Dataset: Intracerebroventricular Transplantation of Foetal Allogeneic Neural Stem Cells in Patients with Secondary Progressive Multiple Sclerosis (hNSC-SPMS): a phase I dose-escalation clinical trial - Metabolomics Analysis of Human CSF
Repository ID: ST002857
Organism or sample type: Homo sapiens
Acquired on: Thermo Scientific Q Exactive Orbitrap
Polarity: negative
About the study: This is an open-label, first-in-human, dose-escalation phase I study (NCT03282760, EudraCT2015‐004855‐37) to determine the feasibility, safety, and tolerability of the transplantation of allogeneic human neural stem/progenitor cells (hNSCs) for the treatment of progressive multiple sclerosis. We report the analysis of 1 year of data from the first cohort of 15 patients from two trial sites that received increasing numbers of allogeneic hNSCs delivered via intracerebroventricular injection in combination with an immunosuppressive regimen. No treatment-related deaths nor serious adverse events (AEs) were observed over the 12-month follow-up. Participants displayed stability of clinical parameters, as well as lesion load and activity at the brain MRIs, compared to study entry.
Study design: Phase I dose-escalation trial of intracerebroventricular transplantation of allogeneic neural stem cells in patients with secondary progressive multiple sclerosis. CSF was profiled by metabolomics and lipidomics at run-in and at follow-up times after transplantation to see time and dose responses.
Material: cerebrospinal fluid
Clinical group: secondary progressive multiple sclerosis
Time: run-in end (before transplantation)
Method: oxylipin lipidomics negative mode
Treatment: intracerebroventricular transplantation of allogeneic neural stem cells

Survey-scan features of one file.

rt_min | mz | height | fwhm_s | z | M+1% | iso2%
5.04 | 227.0039 | 1.8e5 | 3 | - | - | -
5.04 | 483.0406 | 1.3e5 | 5 | - | - | -
5.04 | 381.2316 | 7.5e4 | 3 | 1 | 21 | -
5.04 | 485.0375 | 6.6e4 | 5 | 1 | 42 | 16
5.04 | 451.0589 | 4.6e4 | 2 | - | - | -
5.04 | 506.3246 | 4.2e4 | 3 | - | - | -
5.04 | 556.3173 | 3.9e4 | 2 | - | - | -
5.04 | 148.0505 | 2.1e4 | 23 | - | - | -
5.04 | 647.1095 | 2.5e5 | 2 | 1 | 54 | 71
5.04 | 315.0579 | 1.3e5 | 7 | - | - | -
5.04 | 307.0471 | 8.1e4 | 2 | - | - | -
5.04 | 653.4060 | 7.9e4 | 2 | 1 | 39 | -
5.04 | 613.0745 | 6.8e4 | 3 | 1 | 58 | 53
5.04 | 674.1284 | 3.7e4 | 2 | 1 | 59 | -
5.04 | 291.0159 | 3.6e4 | 3 | - | - | -
5.04 | 233.0279 | 3.6e4 | 3 | - | - | -
5.04 | 159.0084 | 3.3e4 | 3 | - | - | -
5.04 | 429.2857 | 2.9e4 | 3 | - | - | -
5.04 | 256.2360 | 2.9e4 | 5 | - | - | -
5.04 | 611.1319 | 2.3e4 | 2 | - | - | -
5.05 | 569.0674 | 1.7e5 | 3 | 1 | 50 | 27
5.05 | 509.1002 | 1.5e5 | 4 | 1 | 38 | 25
5.05 | 222.6796 | 5.9e4 | 5 | - | - | -
5.05 | 137.0708 | 4.7e4 | 26 | - | - | -
5.05 | 356.1866 | 2.3e4 | 2 | - | - | -
5.06 | 523.0619 | 3.2e5 | 3 | 1 | 44 | 28
5.06 | 559.0386 | 4.6e4 | 3 | 1 | 51 | 58
5.06 | 451.0226 | 2.3e4 | 3 | - | - | -
5.06 | 433.0116 | 6.1e4 | 5 | - | - | -
5.06 | 146.9819 | 3.7e4 | 23 | - | - | -
5.07 | 375.0247 | 7.6e4 | 14 | 1 | 33 | -
5.07 | 299.2590 | 4.5e4 | 3 | - | - | -
5.07 | 425.2578 | 3.2e4 | 2 | - | - | -
5.07 | 342.2648 | 2.3e4 | 2 | - | - | -
5.07 | 469.2836 | 2.1e4 | 2 | - | - | -
5.08 | 484.0408 | 5.4e4 | 5 | - | - | -
5.08 | 508.0306 | 3.0e4 | 13 | 1 | 51 | -
5.08 | 537.0956 | 4.6e4 | 4 | 1 | 53 | -
5.08 | 502.3752 | 2.9e4 | 2 | - | - | -
5.09 | 169.0972 | 2.9e4 | 22 | - | - | -
5.11 | 350.9696 | 1.8e5 | 3 | 1 | 19 | 11
5.11 | 274.9717 | 1.5e5 | 3 | - | - | -
5.11 | 531.3174 | 9.3e4 | 3 | 1 | 31 | -
5.11 | 653.0860 | 7.8e4 | 3 | 1 | 49 | 41
5.11 | 700.0766 | 7.3e4 | 5 | - | - | -
5.11 | 564.3442 | 4.6e4 | 2 | - | - | -
5.11 | 589.0698 | 4.4e4 | 3 | 1 | 52 | 38
5.11 | 643.0575 | 3.2e4 | 3 | 1 | 55 | -
5.11 | 700.9826 | 3.0e4 | 2 | - | - | -
5.11 | 342.9597 | 2.9e4 | 3 | - | - | -
5.11 | 615.1099 | 2.9e4 | 3 | - | - | -
5.11 | 469.0508 | 2.5e4 | 2 | - | - | -
5.11 | 453.0363 | 2.8e5 | 3 | 1 | 26 | -
5.11 | 232.9243 | 2.4e5 | 3 | - | - | -
5.11 | 671.0998 | 2.3e5 | 2 | 1 | 55 | 45
5.11 | 347.0111 | 2.3e5 | 3 | 1 | 25 | 15
5.11 | 539.0932 | 2.2e5 | 3 | 1 | 50 | 34
5.11 | 602.0889 | 1.6e5 | 3 | 1 | 46 | 28
5.11 | 465.0559 | 1.5e5 | 3 | 1 | 36 | 54
5.11 | 491.0902 | 1.1e5 | 3 | 1 | 45 | -
5.11 | 731.0667 | 1.1e5 | 2 | 1 | 62 | 49
5.11 | 305.9634 | 1.0e5 | 3 | - | - | -
5.11 | 393.0166 | 7.9e4 | 3 | 1 | 20 | 21
5.11 | 561.0570 | 5.9e4 | 2 | 1 | 37 | -
5.11 | 527.0205 | 5.8e4 | 3 | 1 | 39 | -
5.11 | 581.0470 | 5.6e4 | 2 | 1 | 55 | 40
5.11 | 448.0445 | 4.2e4 | 2 | - | - | -
5.11 | 539.0122 | 3.9e4 | 4 | - | - | -
5.11 | 233.9240 | 3.9e4 | 3 | - | - | -
5.11 | 389.0583 | 3.7e4 | 2 | - | - | -
5.11 | 317.0185 | 3.4e4 | 2 | - | - | -
5.11 | 471.0243 | 3.1e4 | 3 | - | - | -
5.11 | 380.9972 | 2.7e4 | 1 | - | - | -
5.11 | 268.9424 | 2.5e4 | 3 | - | - | -
5.11 | 624.1076 | 2.4e4 | 3 | - | - | -
5.11 | 513.0590 | 2.1e4 | 2 | - | - | -
5.12 | 629.1255 | 2.7e5 | 4 | 1 | 49 | 36
5.12 | 418.9589 | 1.5e5 | 3 | 1 | 40 | 29
5.12 | 507.0019 | 1.1e5 | 3 | 1 | 41 | -
5.12 | 306.9609 | 8.7e4 | 2 | - | - | -
5.12 | 643.1412 | 5.9e4 | 4 | 1 | 52 | 43
5.12 | 223.3755 | 5.7e4 | 4 | - | - | -
5.12 | 627.1088 | 4.6e4 | 4 | 1 | 54 | -
5.12 | 499.0427 | 4.4e4 | 2 | - | - | -
5.12 | 165.2611 | 4.2e4 | 4 | - | - | -
5.12 | 641.0168 | 4.1e4 | 3 | 1 | 54 | 46
5.12 | 239.4454 | 4.0e4 | 3 | - | - | -
5.12 | 533.0049 | 3.6e4 | 2 | - | - | -
5.12 | 691.3979 | 3.3e4 | 3 | 1 | 65 | -
5.12 | 478.2934 | 2.9e4 | 3 | - | - | -
5.12 | 713.0531 | 2.6e4 | 3 | 1 | 52 | -
5.12 | 522.3252 | 2.5e4 | 1 | - | - | -
5.12 | 674.1286 | 2.2e4 | 3 | - | - | -
5.12 | 234.9212 | 2.1e4 | 2 | - | - | -
5.12 | 578.9982 | 2.1e4 | 2 | - | - | -
5.12 | 563.0357 | 2.0e4 | 3 | - | - | -
5.12 | 298.0460 | 3.1e5 | 3 | - | - | -
5.12 | 671.2677 | 2.9e5 | 3 | 1 | 37 | 37
5.12 | 299.0437 | 2.6e5 | 3 | - | - | -
5.12 | 315.0579 | 2.2e5 | 3 | - | - | -
